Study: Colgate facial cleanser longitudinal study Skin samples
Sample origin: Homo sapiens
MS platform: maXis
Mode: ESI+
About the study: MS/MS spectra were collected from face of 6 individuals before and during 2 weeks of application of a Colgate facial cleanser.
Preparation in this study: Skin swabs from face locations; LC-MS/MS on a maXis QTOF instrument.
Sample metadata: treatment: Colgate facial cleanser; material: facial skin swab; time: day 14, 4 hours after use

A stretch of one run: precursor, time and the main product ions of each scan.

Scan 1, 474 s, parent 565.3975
m/z 107.0911;7 111.0453;6 282.2827;13 485.3779;6 547.3883;36 548.3936;7 563.3690;13 563.3965;10 563.4375;7 565.4014;100

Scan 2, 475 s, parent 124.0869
m/z 105.9532;5 124.0873;100

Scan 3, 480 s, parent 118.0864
m/z 117.9662;3 118.0877;100

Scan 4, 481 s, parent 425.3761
m/z 125.0985;70 151.1438;64 163.1512;76 189.1661;90 201.1674;73 203.1796;57 206.1994;49 344.3100;56 386.2407;54 407.3709;100

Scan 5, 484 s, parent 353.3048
m/z 97.0986;10 129.0753;11 141.1004;11 240.2287;9 275.2431;13 291.2692;11 321.3135;11 331.3015;35 332.3166;9 353.3011;100

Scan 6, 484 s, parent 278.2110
m/z 121.0988;17 151.0623;20 166.0876;68 167.1081;15 169.1601;12 205.0887;10 234.1376;9 253.9458;27 261.2207;18 278.2071;100

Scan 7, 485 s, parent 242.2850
m/z 97.1012;8 242.2862;100

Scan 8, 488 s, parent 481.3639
m/z 101.0962;5 115.1207;7 117.0881;9 155.1033;7 173.1559;13 231.1913;5 289.2491;6 358.2173;5 479.3485;30 481.3634;100

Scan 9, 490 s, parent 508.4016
m/z 87.0458;74 109.0727;76 109.0985;100 127.0773;70 135.1136;90 158.1004;70 313.2825;68 412.3519;70 505.3631;90 506.4539;98

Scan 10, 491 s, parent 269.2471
m/z 81.0653;54 83.0766;56 86.1024;57 205.1977;32 219.2112;100 222.1951;37 223.2021;46 237.2212;100 252.2022;34 267.2285;39

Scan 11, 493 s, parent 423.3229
m/z 83.0543;3 95.0815;3 109.0963;4 174.1432;3 187.1476;4 189.1667;3 243.2064;3 407.3674;4 421.3244;3 423.3242;100

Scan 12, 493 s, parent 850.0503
m/z 246.9399;6 328.9664;10 357.1979;6 411.9424;9 451.9638;8 675.9982;18 808.0076;100 808.9962;12 847.5867;7 850.0501;42

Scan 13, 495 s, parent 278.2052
m/z 166.0877;100 206.1001;27 233.1304;15 276.2780;24

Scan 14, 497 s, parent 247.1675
m/z 107.0629;20 124.0874;43 140.0823;12 165.1110;8 206.1332;10 230.2235;10 247.1700;100

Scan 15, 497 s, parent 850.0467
m/z 432.9260;7 563.9627;14 645.9852;6 675.9793;36 790.9763;7 807.9979;100 809.0016;14 809.9967;7 847.5681;7 850.0459;39

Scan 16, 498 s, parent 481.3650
m/z 162.9121;5 163.1454;6 191.1763;5 205.0866;5 221.1391;4 255.2440;6 265.2694;5 287.1734;5 479.3538;28 481.3642;100

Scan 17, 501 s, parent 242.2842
m/z 81.0740;8 127.1449;6 167.1146;6 205.1983;12 224.1556;5 242.2812;100

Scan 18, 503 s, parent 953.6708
m/z 177.1123;2 233.1216;4 269.2715;2 317.1719;2 477.3493;5 477.3819;3 489.3564;5 503.3745;3 951.6924;3 953.6769;100

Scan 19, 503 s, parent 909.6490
m/z 163.1116;1 183.1353;1 309.2762;1 446.2843;1 448.3510;1 521.3755;1 905.6906;2 907.6437;2 907.8361;1 909.6490;100

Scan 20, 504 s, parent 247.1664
m/z 124.0849;100 148.0847;19 165.1165;12 201.0604;10 206.1485;18 229.1809;17 247.1687;95

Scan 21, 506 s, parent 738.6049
m/z 145.1225;100 289.2397;25 361.2934;26 505.4038;9 721.5766;16 722.5933;9 734.5370;11 735.5367;12 736.5512;8 738.6149;22

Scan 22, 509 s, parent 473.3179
m/z 109.0641;25 169.1171;27 249.0695;90 305.1318;33 361.1929;91 362.1975;46 417.2571;60 418.2636;28 471.3442;54 473.3243;100

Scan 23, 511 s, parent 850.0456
m/z 371.9694;7 523.9489;6 543.9556;6 655.9721;12 675.9738;25 807.9921;100 808.9975;14 846.6000;12 847.6263;6 850.0419;33

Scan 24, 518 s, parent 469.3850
m/z 149.1327;7 205.1994;6 254.2509;7 282.2822;6 299.2497;7 466.3770;15 466.5657;11 467.3571;9 467.4000;6 469.3911;100

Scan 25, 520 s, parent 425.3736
m/z 109.0666;10 109.0989;14 145.1031;10 173.1320;10 244.2279;9 269.2204;9 343.3015;11 423.3587;9 423.3847;10 425.3713;100

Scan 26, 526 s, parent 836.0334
m/z 173.1557;29 233.1770;27 261.1700;10 319.9336;13 543.9662;19 655.9896;13 675.9797;18 808.0115;47 809.0071;14 836.0378;100

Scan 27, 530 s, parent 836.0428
m/z 173.1601;25 203.1324;23 215.1672;17 255.1644;19 299.9271;18 301.2249;19 675.9778;19 807.9953;86 809.0071;17 836.0427;100

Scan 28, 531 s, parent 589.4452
m/z 115.0748;7 115.1119;61 117.0914;100 173.1536;66 174.1589;8 175.1335;72 231.1973;12 233.1753;42 291.2144;17 349.2596;12

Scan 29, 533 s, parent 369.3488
m/z 97.1047;27 124.0945;28 147.1152;22 167.0640;38 205.1926;29 215.1944;26 247.2346;22 279.2316;28 309.2685;21 367.3323;100

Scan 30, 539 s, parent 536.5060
m/z 101.0942;25 117.0954;22 137.0998;21 207.1736;22 280.2640;45 298.2767;73 318.7912;20 372.2354;22 517.4254;21 536.5109;100
